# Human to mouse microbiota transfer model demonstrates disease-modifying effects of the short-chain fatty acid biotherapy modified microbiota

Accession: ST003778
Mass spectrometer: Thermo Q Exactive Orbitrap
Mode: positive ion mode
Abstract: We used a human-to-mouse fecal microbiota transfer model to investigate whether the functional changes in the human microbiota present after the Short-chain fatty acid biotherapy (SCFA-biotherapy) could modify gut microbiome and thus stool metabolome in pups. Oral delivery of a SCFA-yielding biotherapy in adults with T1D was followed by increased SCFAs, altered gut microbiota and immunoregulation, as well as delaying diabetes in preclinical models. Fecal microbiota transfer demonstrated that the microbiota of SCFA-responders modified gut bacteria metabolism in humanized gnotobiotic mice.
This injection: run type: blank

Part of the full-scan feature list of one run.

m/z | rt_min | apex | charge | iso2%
212.1289 | 15.30 | 2.8e5 | - | -
340.3273 | 15.30 | 2.2e5 | - | -
260.9679 | 15.30 | 1.1e5 | - | -
228.9103 | 15.30 | 8.7e4 | - | -
218.1870 | 15.30 | 8.5e4 | - | -
222.1971 | 15.32 | 2.4e5 | - | -
235.1183 | 15.32 | 1.3e5 | - | -
252.1086 | 15.32 | 8.4e4 | - | -
247.1260 | 15.33 | 1.4e5 | - | -
138.0654 | 15.35 | 9.9e4 | - | -
124.1004 | 15.37 | 1.7e5 | - | -
151.6260 | 15.37 | 1.2e5 | - | -
235.9133 | 15.37 | 8.5e4 | - | -
245.1504 | 15.37 | 8.2e4 | - | -
100.1123 | 15.38 | 2.0e5 | - | -
121.0450 | 15.38 | 1.8e5 | - | -
453.2783 | 15.38 | 1.4e5 | - | -
227.1525 | 15.38 | 9.3e4 | - | -
372.8301 | 15.38 | 9.3e4 | - | -
332.2584 | 15.38 | 8.7e4 | - | -
284.8670 | 15.40 | 4.1e5 | - | -
161.0507 | 15.40 | 3.9e5 | - | -
558.8300 | 15.40 | 1.4e5 | - | -
199.0069 | 15.40 | 1.1e5 | - | -
92.0595 | 15.40 | 9.5e4 | - | -
115.1232 | 15.40 | 8.6e4 | - | -
183.0328 | 15.40 | 8.4e4 | - | -
188.1036 | 15.41 | 1.5e5 | - | -
242.9113 | 15.41 | 1.3e5 | - | -
109.0812 | 15.41 | 9.6e4 | - | -
147.1131 | 15.41 | 9.0e4 | - | -
268.8641 | 15.41 | 8.8e4 | - | -
572.7261 | 15.41 | 8.7e4 | - | -
101.9844 | 15.43 | 9.5e4 | - | -
453.4100 | 15.44 | 1.2e5 | - | -
268.1913 | 15.44 | 9.9e4 | - | -
158.0924 | 15.46 | 2.3e5 | - | -
201.1326 | 15.46 | 1.1e5 | - | -
357.2835 | 15.46 | 8.9e4 | - | -
324.8589 | 15.48 | 2.2e5 | - | -
214.1263 | 15.48 | 1.4e5 | - | -
450.7899 | 15.48 | 9.8e4 | - | -
212.1123 | 15.49 | 1.9e5 | - | -
148.0396 | 15.49 | 1.1e5 | - | -
306.8587 | 15.51 | 1.7e5 | - | -
472.7774 | 15.51 | 1.2e5 | - | -
106.0864 | 15.51 | 1.2e5 | - | -
406.8056 | 15.52 | 1.8e5 | - | -
157.1088 | 15.55 | 1.3e5 | - | -
366.8210 | 15.55 | 1.2e5 | - | -
172.0973 | 15.55 | 1.0e5 | - | -
360.1823 | 15.55 | 8.9e4 | - | -
98.9949 | 15.55 | 8.6e4 | - | -
388.8046 | 15.57 | 9.5e4 | - | -
143.0112 | 15.57 | 8.5e4 | - | -
146.9260 | 15.58 | 2.3e5 | - | -
340.3162 | 15.58 | 1.5e5 | - | -
350.8478 | 15.58 | 1.3e5 | - | -
212.1233 | 15.58 | 1.3e5 | - | -
244.8842 | 15.58 | 1.2e5 | - | -
682.5200 | 15.58 | 9.5e4 | - | -
422.7797 | 15.60 | 1.7e5 | - | -
218.0430 | 15.60 | 1.3e5 | - | -
120.0658 | 15.60 | 8.7e4 | - | -
174.1130 | 15.60 | 8.4e4 | - | -
212.0618 | 15.62 | 1.2e5 | - | -
166.0649 | 15.62 | 9.1e4 | - | -
488.7523 | 15.63 | 1.5e5 | - | -
340.1911 | 15.63 | 1.2e5 | 2 | -
258.8850 | 15.63 | 1.1e5 | - | -
300.8409 | 15.65 | 3.3e5 | - | -
202.0483 | 15.68 | 9.4e4 | - | -
304.2486 | 15.68 | 9.1e4 | - | -
265.1781 | 15.68 | 8.9e4 | - | -
100.0245 | 15.68 | 8.2e4 | - | -
202.8929 | 15.69 | 1.1e5 | - | -
328.8665 | 15.71 | 1.7e5 | - | -
574.8052 | 15.71 | 1.2e5 | - | -
173.1291 | 15.71 | 9.2e4 | - | -
197.1293 | 15.71 | 8.5e4 | - | -
453.2783 | 15.73 | 1.2e5 | - | -
528.7776 | 15.73 | 1.0e5 | - | -
130.1342 | 15.74 | 1.0e5 | - | -
172.1701 | 15.74 | 9.1e4 | - | -
285.7432 | 15.76 | 1.9e5 | - | -
504.7267 | 15.76 | 1.4e5 | - | -
428.8222 | 15.76 | 1.3e5 | - | -
340.2039 | 15.76 | 1.2e5 | - | -
404.7787 | 15.76 | 1.1e5 | - | -
173.0813 | 15.76 | 8.7e4 | - | -
240.1324 | 15.76 | 8.2e4 | - | -
340.3293 | 15.77 | 1.5e5 | - | -
212.1294 | 15.80 | 1.6e5 | - | -
590.7794 | 15.80 | 1.5e5 | - | -
612.7588 | 15.80 | 1.1e5 | - | -
322.8329 | 15.82 | 1.6e5 | - | -
199.1283 | 15.82 | 8.8e4 | - | -
189.1798 | 15.84 | 1.5e5 | - | -
340.7190 | 15.85 | 1.1e5 | - | -
344.8408 | 15.87 | 1.9e5 | - | -
